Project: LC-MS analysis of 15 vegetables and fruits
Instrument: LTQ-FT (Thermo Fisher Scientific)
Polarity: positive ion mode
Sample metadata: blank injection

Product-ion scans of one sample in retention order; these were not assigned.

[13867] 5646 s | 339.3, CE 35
++++ (> 70 %): 322.3, 304.3. +++ (30–70 %): 283.1. ++ (10–30 %): 321.2. + (≤ 10 %): 303.2, 269.3, 122.8, 255.3, 199.2, 198.0, 227.2, 241.2, 149.0, 297.2, 109.0, 157.1, 240.3, 135.1, 163.0, 213.2, 184.2, 150.1, 136.1, 178.2, 220.0, 185.1, 208.2, 120.9.

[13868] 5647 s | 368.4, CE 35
++++ (> 70 %): 350.1, 368.5. +++ (30–70 %): 351.3. ++ (10–30 %): 327.0, 181.1. + (≤ 10 %): 279.9, 340.7, 310.0, 322.3, 165.1, 312.8, 292.2, 244.2, 324.3, 246.2, 210.1, 226.1, 325.1, 284.5, 333.3, 193.2, 176.4, 326.1, 283.7, 126.9, 307.1, 278.8, 243.5.

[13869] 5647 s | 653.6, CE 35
++++ (> 70 %): 635.5. ++ (10–30 %): 634.9. + (≤ 10 %): 389.3, 371.4, 401.2, 383.3, 599.6, 403.3, 471.4, 439.5, 393.0, 247.2, 443.5, 429.5, 205.0, 593.3, 617.4, 388.4, 323.5, 387.1, 372.9, 406.8, 271.1, 200.9, 409.3, 490.6, 612.4, 265.4.

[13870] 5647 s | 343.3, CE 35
++++ (> 70 %): 325.2. + (≤ 10 %): 307.3, 108.9, 249.2, 123.0, 247.2.

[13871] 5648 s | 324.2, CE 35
++++ (> 70 %): 268.1. + (≤ 10 %): 212.1, 306.2.

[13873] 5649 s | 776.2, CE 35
++++ (> 70 %): 740.5, 281.0. +++ (30–70 %): 370.9, 757.4, 429.0, 739.6, 445.0. ++ (10–30 %): 502.7, 355.1, 519.0, 271.1, 415.0, 634.8. + (≤ 10 %): 759.5, 713.2, 321.1, 251.0, 425.2, 643.4, 255.2, 701.5, 690.2, 268.6, 730.0, 758.2, 249.3, 620.3, 724.3.

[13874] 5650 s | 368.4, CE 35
++++ (> 70 %): 368.5, 350.3. ++ (10–30 %): 351.1, 280.1. + (≤ 10 %): 322.8, 242.4, 327.1, 339.1, 340.8, 332.5, 326.1, 202.8, 308.0, 310.2, 217.3, 128.7, 333.5, 321.4, 123.0, 192.7, 294.2, 287.0, 325.3, 281.0, 145.9, 323.5, 278.6, 331.2.

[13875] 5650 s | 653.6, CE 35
++++ (> 70 %): 635.5. ++ (10–30 %): 383.3. + (≤ 10 %): 389.3, 403.4, 265.4, 453.2, 401.4, 471.3, 636.5, 595.0, 369.4, 333.2, 201.1.

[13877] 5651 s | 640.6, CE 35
++++ (> 70 %): 622.5, 333.4, 621.6. +++ (30–70 %): 390.2, 389.3, 335.4, 388.1, 612.5. ++ (10–30 %): 623.3, 406.9, 591.4, 370.3, 555.6, 386.9, 372.3, 594.5, 407.8, 289.8, 584.1, 452.9, 311.0, 354.2. + (≤ 10 %): 545.6, 249.1, 563.0, 191.4, 604.9, 204.9.

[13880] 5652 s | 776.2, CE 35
++++ (> 70 %): 740.4. +++ (30–70 %): 281.1, 502.9. ++ (10–30 %): 445.0, 341.0, 371.0, 757.4, 297.1, 644.5, 518.6, 267.1, 758.1, 355.2, 429.2. + (≤ 10 %): 502.0, 398.5, 775.9, 428.6, 264.9, 760.2, 249.0, 734.3, 459.4, 572.2, 414.9, 544.0, 678.2, 735.1.

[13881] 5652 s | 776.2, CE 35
++++ (> 70 %): 742.4. +++ (30–70 %): 759.6, 280.9, 431.0, 504.7, 267.1. ++ (10–30 %): 282.1, 428.9, 505.3, 355.4, 548.2, 372.0, 445.9, 447.0, 445.2, 520.8, 430.0, 248.9, 269.1, 723.7, 463.3, 693.1, 503.2, 340.9, 283.1. + (≤ 10 %): 631.3, 690.7, 731.5.

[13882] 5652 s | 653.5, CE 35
++++ (> 70 %): 635.5. + (≤ 10 %): 389.1, 383.4, 401.2, 617.4, 387.3, 265.2, 351.1, 247.2, 593.4, 323.2, 636.6, 201.0, 299.4, 467.4, 203.2, 186.8, 599.7, 403.3, 471.5, 363.1.

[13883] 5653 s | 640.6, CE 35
++++ (> 70 %): 622.4, 389.3. +++ (30–70 %): 390.4, 333.4, 335.3, 612.5. ++ (10–30 %): 388.1, 621.6, 591.0, 407.9, 608.7, 565.8, 407.0, 312.0, 371.3, 452.3, 372.2, 486.6, 573.3, 381.4. + (≤ 10 %): 472.9, 623.4, 526.3, 370.5, 283.3, 611.5, 249.9, 286.0.

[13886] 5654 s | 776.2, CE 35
++++ (> 70 %): 740.5, 429.0. +++ (30–70 %): 281.1, 503.0, 445.1, 325.2. ++ (10–30 %): 739.6, 267.0, 354.9, 371.0, 341.0, 248.8, 757.5, 264.9, 732.8, 715.6, 519.0. + (≤ 10 %): 735.0, 759.3, 730.1, 655.2, 711.5, 326.5, 297.0, 523.6, 741.3, 438.2, 734.1.

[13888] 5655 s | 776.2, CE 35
++++ (> 70 %): 281.1, 282.1, 758.4, 741.7. +++ (30–70 %): 429.9, 503.1, 503.8, 355.3, 740.3, 759.7, 735.4. ++ (10–30 %): 428.9, 223.1, 445.4, 572.3, 723.3, 379.6, 340.8, 600.9, 327.1, 435.2, 593.6, 519.1, 634.2, 547.4, 371.0, 674.3, 562.3.

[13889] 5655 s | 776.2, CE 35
++++ (> 70 %): 742.4, 760.5, 759.5. +++ (30–70 %): 357.1, 504.9, 281.0, 444.9, 723.4, 460.9, 731.7, 719.4, 283.0. ++ (10–30 %): 710.3, 355.1, 371.8, 446.8, 371.2, 428.9, 449.4, 297.0, 646.6, 761.4, 342.2, 503.7, 570.1, 356.0, 717.3, 733.5.

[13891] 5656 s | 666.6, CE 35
++++ (> 70 %): 648.3. +++ (30–70 %): 649.4, 380.1, 632.4. ++ (10–30 %): 623.2, 328.3, 630.0, 397.9, 311.3, 621.2, 585.6, 550.4, 634.5, 617.4, 370.7, 443.4, 603.6, 301.3, 594.2, 405.3, 564.7, 309.4, 513.6, 588.4, 247.2, 591.3, 457.5, 620.0.

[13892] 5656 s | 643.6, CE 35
++++ (> 70 %): 335.5. +++ (30–70 %): 336.4. ++ (10–30 %): 625.4, 334.9, 337.4. + (≤ 10 %): 575.9, 308.4, 626.7, 585.6, 607.2, 507.7, 469.3, 621.8, 372.1, 497.4, 584.4, 355.3, 447.2, 369.5, 457.0, 255.2, 245.2, 542.6, 333.4, 471.6, 600.8, 612.1, 570.7.

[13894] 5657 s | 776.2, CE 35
++++ (> 70 %): 741.3. +++ (30–70 %): 759.3, 281.1, 758.4, 282.2. ++ (10–30 %): 504.2, 731.6, 503.5, 744.9, 713.5, 371.3, 557.4, 272.9, 430.1, 446.1, 429.2, 342.2, 356.2, 340.9, 388.7, 423.2, 298.9, 735.3, 645.7, 495.4, 355.1, 697.1, 677.1.

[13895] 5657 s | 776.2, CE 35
++++ (> 70 %): 504.7, 759.4, 371.0. +++ (30–70 %): 503.9, 742.7, 760.0, 281.1, 430.5, 325.2, 761.0, 546.4. ++ (10–30 %): 429.3, 496.0, 445.0, 446.8, 390.6, 372.5, 509.3, 267.0, 741.6, 349.1, 511.4, 282.9, 713.6, 659.5, 356.1, 515.4, 642.7.

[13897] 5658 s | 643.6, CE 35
++++ (> 70 %): 335.5. ++ (10–30 %): 625.2, 336.5. + (≤ 10 %): 626.3, 343.0, 334.8, 363.2, 553.2, 643.9, 375.0, 421.1, 451.3, 416.6, 626.9, 299.2, 399.2, 555.3, 337.7, 580.3.

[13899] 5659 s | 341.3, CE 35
++++ (> 70 %): 323.2. ++ (10–30 %): 173.0. + (≤ 10 %): 305.3, 247.2, 169.1, 299.2, 143.0, 121.0, 295.3, 135.1, 313.2, 211.0, 109.0, 187.0, 283.1, 147.0, 107.1, 163.1, 149.0, 133.0, 159.0, 245.1.

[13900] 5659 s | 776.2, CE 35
++++ (> 70 %): 741.8. +++ (30–70 %): 280.9, 741.1, 758.6, 503.7, 502.7, 445.8. ++ (10–30 %): 282.1, 430.0, 325.8, 727.0, 759.7, 511.2, 647.2, 389.9, 518.0, 656.6, 549.6, 645.4, 660.7, 356.0, 731.5, 336.2, 649.0, 351.0, 704.2, 268.0, 272.9.

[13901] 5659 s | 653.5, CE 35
++++ (> 70 %): 635.5. ++ (10–30 %): 383.4. + (≤ 10 %): 599.5, 389.4, 403.3, 385.2, 566.9, 201.0, 401.2, 565.2, 625.5, 323.2, 609.3, 606.9, 604.4, 349.4, 341.3, 387.3.

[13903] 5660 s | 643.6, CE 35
++++ (> 70 %): 335.4. +++ (30–70 %): 336.5. ++ (10–30 %): 625.3. + (≤ 10 %): 337.5, 626.5, 353.2, 608.4, 586.1, 555.5, 597.8, 507.4, 309.3, 341.0, 509.7, 557.9, 574.7, 190.1, 537.3, 585.2, 370.5, 410.8, 400.4, 419.4, 607.3, 462.7, 373.7, 389.3, 415.6.

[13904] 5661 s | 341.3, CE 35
++++ (> 70 %): 323.2. ++ (10–30 %): 173.0. + (≤ 10 %): 305.3, 247.3, 120.9, 135.1, 299.2, 143.0, 158.9, 106.9, 295.1, 245.3, 169.1, 211.1, 313.2, 157.0, 148.9, 283.1, 183.1, 287.2, 324.3, 341.3.

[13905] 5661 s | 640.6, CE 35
++++ (> 70 %): 622.5, 335.4. +++ (30–70 %): 333.4, 389.4, 390.3, 621.7, 406.9. ++ (10–30 %): 407.8, 612.5, 388.4, 387.2, 623.5, 371.2, 609.5, 611.8, 591.1, 205.0, 265.1, 617.5, 206.1, 423.3, 373.4, 527.6, 372.3, 580.3. + (≤ 10 %): 507.5, 283.3, 593.9.

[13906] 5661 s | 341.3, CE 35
++++ (> 70 %): 325.3. + (≤ 10 %): 307.2, 247.1, 297.2, 109.0, 123.1, 249.0, 111.0, 137.0, 151.1, 120.9.

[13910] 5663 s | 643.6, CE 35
++++ (> 70 %): 335.4, 626.4. +++ (30–70 %): 336.3. ++ (10–30 %): 627.2, 577.0, 337.4, 599.2, 411.1, 500.6, 602.3, 251.3, 327.1, 609.3, 535.4, 598.2. + (≤ 10 %): 446.6, 373.5, 514.2, 379.4, 423.1, 623.6, 231.4, 413.1, 237.2, 371.5, 357.1, 360.9, 307.4.

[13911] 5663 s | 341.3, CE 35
++++ (> 70 %): 323.2. ++ (10–30 %): 173.0. + (≤ 10 %): 305.3, 158.9, 247.3, 121.0, 135.0, 168.9, 143.0, 107.0, 295.2, 299.1, 313.3, 187.0, 149.0, 109.0, 154.9.
